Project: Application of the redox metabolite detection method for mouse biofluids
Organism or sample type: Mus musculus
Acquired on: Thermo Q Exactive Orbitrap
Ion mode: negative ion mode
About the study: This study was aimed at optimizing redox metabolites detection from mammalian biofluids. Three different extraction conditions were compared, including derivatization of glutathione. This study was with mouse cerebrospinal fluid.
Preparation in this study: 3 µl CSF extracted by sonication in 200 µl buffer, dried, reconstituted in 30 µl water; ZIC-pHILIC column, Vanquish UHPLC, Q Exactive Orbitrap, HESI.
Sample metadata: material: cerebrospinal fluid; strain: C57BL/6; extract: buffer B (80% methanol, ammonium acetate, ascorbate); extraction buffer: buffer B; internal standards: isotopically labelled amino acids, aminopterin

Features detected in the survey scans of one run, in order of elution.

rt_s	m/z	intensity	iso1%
1170	860.388	5.4e4	-
1170	100.982	5.1e4	-
1170	895.708	5.1e4	-
1170	82.975	4.4e4	-
1170	966.353	3.8e4	-
1170	93.019	2.7e4	-
1170	909.374	2.4e4	-
1171	683.778	2.7e4	-
1171	683.444	8.4e4	-
1171	613.302	6.9e4	-
1171	526.829	6.4e4	-
1171	633.799	4.5e4	-
1171	845.731	3.5e4	-
1171	169.124	2.6e4	-
1171	122.033	2.4e4	-
1171	116.036	2.3e4	-
1173	306.922	7.2e4	-
1173	909.039	5.0e4	-
1173	896.042	4.3e4	-
1173	269.928	3.1e4	-
1173	173.958	3.0e4	-
1174	228.943	6.9e4	-
1174	399.885	5.0e4	-
1174	82.975	4.9e4	-
1174	754.423	4.7e4	-
1174	188.948	4.5e4	-
1174	825.400	3.9e4	-
1174	270.929	2.7e4	-
1176	754.089	1.0e5	-
1176	101.989	8.3e4	-
1176	100.002	7.5e4	-
1176	560.319	6.2e4	-
1176	845.232	5.0e4	-
1176	386.881	4.4e4	-
1176	416.948	3.7e4	-
1176	456.940	3.5e4	-
1176	944.362	2.9e4	-
1176	894.704	2.8e4	-
1176	91.639	2.6e4	-
1176	257.982	2.4e4	-
1176	96.009	2.2e4	-
1177	253.927	1.1e5	-
1177	838.398	5.1e4	-
1177	696.775	4.3e4	-
1177	122.972	4.2e4	-
1177	295.406	3.3e4	-
1177	182.989	3.1e4	-
1177	306.985	2.7e4	-
1177	149.097	2.3e4	-
1178	401.371	1.3e5	-
1179	295.907	1.5e5	-
1179	368.885	7.0e4	-
1179	204.971	5.8e4	-
1179	372.894	5.6e4	-
1179	162.953	5.0e4	-
1179	82.975	4.6e4	-
1179	168.973	2.6e4	-
1179	790.076	2.6e4	-
1179	292.892	2.4e4	-
1179	111.020	2.2e4	-
1179	303.903	2.2e4	-
1180	789.410	1.3e5	-
1180	944.027	1.0e5	-
1180	154.948	9.0e4	-
1180	142.983	7.7e4	-
1180	666.283	6.1e4	90
1180	99.009	6.0e4	-
1180	145.984	5.3e4	-
1180	100.982	4.7e4	-
1180	898.710	3.2e4	-
1180	167.961	3.0e4	-
1180	124.002	2.8e4	-
1180	580.314	2.7e4	-
1180	113.061	2.4e4	-
1181	579.812	1.3e5	-
1181	613.803	8.7e4	46
1181	441.865	8.3e4	-
1181	438.866	3.2e4	-
1181	362.892	2.2e4	-
1182	844.729	2.3e5	-
1182	401.872	2.2e5	-
1182	860.054	1.8e5	-
1182	838.064	1.4e5	-
1182	368.384	1.3e5	-
1182	187.956	1.3e5	-
1182	453.851	1.2e5	-
1182	719.266	9.1e4	-
1182	293.920	9.0e4	-
1182	825.734	8.2e4	-
1182	124.972	5.7e4	-
1182	772.751	4.6e4	-
1182	134.973	4.4e4	-
1182	314.919	4.3e4	-
1182	270.943	4.0e4	-
1182	84.991	3.8e4	-
1182	227.948	3.6e4	-
1182	732.429	2.7e4	-
1182	310.935	2.7e4	-
1182	116.080	2.3e4	-
1183	877.714	2.2e5	17
1183	80.012	2.0e5	-
1183	908.707	1.8e5	-
1183	802.740	1.7e5	-
1183	348.388	1.2e5	57
1183	296.908	9.1e4	-
1183	202.953	8.7e4	-
1183	739.263	7.9e4	-
1183	256.927	6.3e4	-
1183	359.892	6.3e4	-
1183	228.922	6.1e4	-
1183	825.064	5.8e4	-
1183	442.866	5.3e4	-
1183	951.194	3.4e4	86
1183	113.024	2.4e4	-
1184	652.792	1.3e5	-
1184	402.873	9.9e4	4
1184	548.829	2.4e4	-
1185	230.936	1.8e5	-
1185	246.943	1.4e5	-
1185	336.901	1.0e5	-
1185	314.900	9.2e4	-
1185	732.096	8.4e4	-
1185	633.297	8.0e4	-
1185	134.986	6.6e4	-
1185	772.251	6.4e4	-
1185	190.955	6.3e4	-
1185	162.968	5.2e4	-
1185	162.953	5.1e4	-
1185	874.051	4.5e4	-
1185	343.897	4.4e4	-
1185	826.735	3.9e4	-
1185	825.398	3.7e4	-
1185	465.856	3.4e4	-
1185	966.351	3.2e4	-
1185	200.174	2.8e4	-
1185	389.877	2.5e4	-
1186	484.851	7.3e4	-
1186	228.944	7.3e4	-
1186	240.950	3.1e4	-
1186	171.961	1.3e5	-
1186	277.925	1.0e5	-
1186	758.760	9.3e4	-
1186	200.958	9.1e4	-
1186	480.853	7.9e4	-
1186	237.932	6.4e4	-
1186	102.990	6.0e4	-
1186	970.689	5.7e4	-
1186	122.972	4.8e4	-
1186	105.936	3.6e4	-
1186	296.919	2.9e4	-
1186	294.887	2.8e4	-
1186	174.955	2.6e4	-
1186	257.981	2.5e4	-
1187	232.925	8.2e4	-
1188	266.929	1.1e5	-
1188	190.944	1.1e5	-
1188	313.918	6.8e4	-
1188	547.828	5.2e4	-
1188	878.216	4.8e4	-
1188	400.841	3.2e4	-
1188	957.186	2.8e4	-
1188	376.908	2.3e4	-
1188	310.902	2.2e4	-
1189	873.384	1.4e5	-
1189	151.040	9.6e4	-
1189	845.229	5.1e4	-
1189	334.876	3.2e4	-
1189	93.019	3.2e4	-
1189	111.020	2.8e4	-
1189	169.123	2.7e4	-
1189	159.066	2.3e4	-
1189	241.145	2.3e4	-
1191	895.374	1.3e5	-
1191	792.747	4.8e4	-
1191	100.989	3.6e4	-
1191	909.372	3.5e4	-
1191	515.832	2.2e4	-
1192	873.718	4.9e4	-
1192	838.730	4.2e4	-
1192	966.353	3.2e4	-
1192	940.695	3.0e4	-
1192	162.968	2.9e4	-
1192	984.180	2.6e4	-
1192	116.035	2.5e4	-
1194	931.195	4.6e4	-
1194	82.975	2.8e4	-
1194	788.739	2.2e4	-
1195	719.768	6.3e4	-
1195	825.064	4.8e4	-
1195	134.047	4.3e4	-
1195	100.990	3.5e4	-
1195	228.943	2.8e4	-
1197	127.040	2.1e4	-
1198	895.707	3.5e4	-
1198	858.047	2.6e4	-
1200	821.721	2.5e4	-
1200	598.810	2.5e4	-
1200	845.730	2.2e4	-
1201	291.895	4.1e4	-
1201	788.738	3.4e4	-
1201	169.087	2.9e4	-
1201	938.681	2.7e4	-
1201	684.781	2.6e4	-
1202	576.803	3.3e4	-
1203	386.881	4.1e4	-
1203	450.842	4.1e4	-
1203	832.716	3.9e4	-
1203	93.019	2.6e4	-
1203	682.771	2.5e4	-
1203	715.756	2.4e4	-
1203	662.772	2.4e4	-
1203	111.045	2.3e4	-
1204	746.748	7.1e4	-
1204	311.891	3.9e4	-
1204	885.700	3.8e4	-
1204	83.014	3.2e4	-
1204	384.876	3.1e4	-
1204	843.386	3.0e4	-
1205	620.786	4.8e4	-
1206	779.734	6.4e4	-
1206	640.782	5.9e4	26
1206	693.765	5.9e4	-
1206	726.752	5.2e4	-
1206	799.731	5.0e4	-
1206	905.695	4.8e4	-
1206	852.716	3.7e4	-
1206	356.885	3.2e4	-
1206	403.875	2.5e4	-
1206	389.871	2.2e4	-
1207	673.770	5.9e4	-
1207	495.835	2.7e4	-
1207	409.868	2.5e4	-
1207	408.855	1.4e5	-
1207	397.860	4.5e4	-
1207	417.856	3.6e4	-
1207	74.994	3.0e4	-
1207	587.798	2.7e4	-
1207	123.902	2.6e4	-
1207	609.790	2.5e4	-
1207	701.753	2.3e4	-
1207	372.861	2.2e4	-
1208	556.807	2.8e4	-
1209	355.873	1.2e5	12
1209	628.773	9.5e4	-
1209	840.705	8.6e4	-
1209	562.800	7.3e4	-
1209	734.738	6.6e4	-
1209	364.874	5.6e4	-
1209	946.671	5.5e4	-
1209	344.878	4.5e4	-
1209	567.803	3.5e4	-
1209	425.843	3.4e4	-
1209	681.756	3.3e4	-
1209	648.769	3.3e4	24
1209	363.860	3.2e4	-
1209	434.843	3.1e4	-
1209	503.823	2.9e4	-
1209	523.819	2.7e4	-
1209	860.702	2.5e4	-
1209	776.727	2.4e4	-
1209	461.837	2.3e4	-
1210	375.869	8.4e4	-
1210	668.765	2.9e4	-
1212	522.806	9.7e4	-
1212	962.643	2.6e4	-
1213	350.870	2.2e5	-
1213	750.714	3.0e4	-
1213	856.679	2.8e4	-
1213	155.072	2.2e4	-
1213	458.830	2.2e4	-
1214	310.878	2.2e5	5
1214	456.835	1.2e5	-
1214	424.829	2.9e4	-
1214	405.847	2.6e4	-
1215	538.780	4.2e4	-
1215	578.774	3.9e4	-
1215	644.746	3.6e4	-
1215	194.906	2.7e4	-
1215	372.860	2.7e4	-
1215	516.788	2.3e4	-
1215	118.958	2.2e4	-
1215	122.033	2.1e4	-
1216	410.825	3.0e4	-
1216	474.804	2.6e4	-
1216	328.889	2.4e4	-
1216	660.720	2.3e4	-
1218	388.868	3.3e4	-
1218	322.896	2.4e4	-
1218	413.833	2.3e4	-
1219	472.809	6.0e4	-
1219	432.816	1.2e5	-
1219	366.846	1.1e5	-
1219	116.929	7.4e4	-
1219	368.843	2.2e4	-
1221	90.971	1.4e5	-
1221	175.025	1.2e5	-
1222	448.792	6.2e4	-
1222	554.756	3.4e4	-
1224	117.020	1.3e5	-
1224	93.019	2.3e4	-
1224	570.731	2.2e4	-
1225	328.851	2.4e4	-
1225	168.014	2.1e4	-
1225	107.050	2.1e4	-
1227	166.055	4.6e4	-
1227	488.784	3.8e4	-
1227	134.048	3.0e4	-
1228	138.942	1.4e5	-
1228	504.758	2.6e4	-
1230	89.025	2.3e5	-
1230	382.821	8.7e4	-
1230	432.923	7.0e4	-
1230	306.987	6.2e4	-
1230	257.983	4.0e4	-
1230	93.019	2.5e4	-
1231	326.853	1.4e5	-
1231	99.009	7.3e4	-
1231	95.986	4.0e4	-
1231	221.156	2.3e4	-
1233	298.879	2.3e4	-
1233	156.953	8.8e4	-
1233	118.958	5.4e4	-
1233	464.768	4.2e4	-
1233	154.917	3.7e4	-
1233	139.976	3.5e4	-
1233	216.932	2.7e4	-
1233	426.802	2.5e4	-
1233	123.903	2.4e4	-
1233	520.733	2.1e4	-
1234	76.970	1.3e5	-
1234	129.020	1.0e5	-
1234	238.861	2.9e4	-
1236	198.955	3.3e4	-
1236	332.868	2.6e4	-
1236	150.003	2.4e4	-
1236	442.775	2.2e4	-
1236	108.046	2.2e4	-
1237	282.904	3.3e4	-
1237	160.950	1.6e5	-
1237	95.987	4.6e4	-
1237	262.879	3.4e4	-
1237	239.141	3.1e4	-
1237	294.181	2.8e4	-
1239	342.828	1.2e5	-
1239	236.863	1.0e5	-
1239	276.856	9.7e4	-
1239	398.796	4.8e4	-
1239	198.907	3.4e4	-
1239	278.881	2.3e4	-
1239	155.073	2.2e4	-
1240	358.803	3.9e4	-
1240	262.880	2.9e4	-
1240	238.863	2.6e4	-
1240	292.833	2.4e4	-
1240	344.830	2.3e4	-
1242	128.036	1.4e5	-
1242	222.888	4.6e4	-
1243	210.928	3.0e4	-
1243	117.057	2.7e4	-
1243	360.830	2.7e4	-
1245	260.882	1.6e5	-
1245	298.880	2.2e4	-
1245	143.036	2.2e4	-
1246	306.987	8.6e4	-
1246	432.923	6.9e4	-
1246	257.983	6.4e4	-
1246	152.990	2.7e4	-
1246	254.866	2.6e4	-
1246	167.039	2.3e4	-
1248	72.970	1.4e5	-
1248	262.905	3.5e4	-
1250	117.020	1.2e5	-
1251	89.025	2.3e5	-
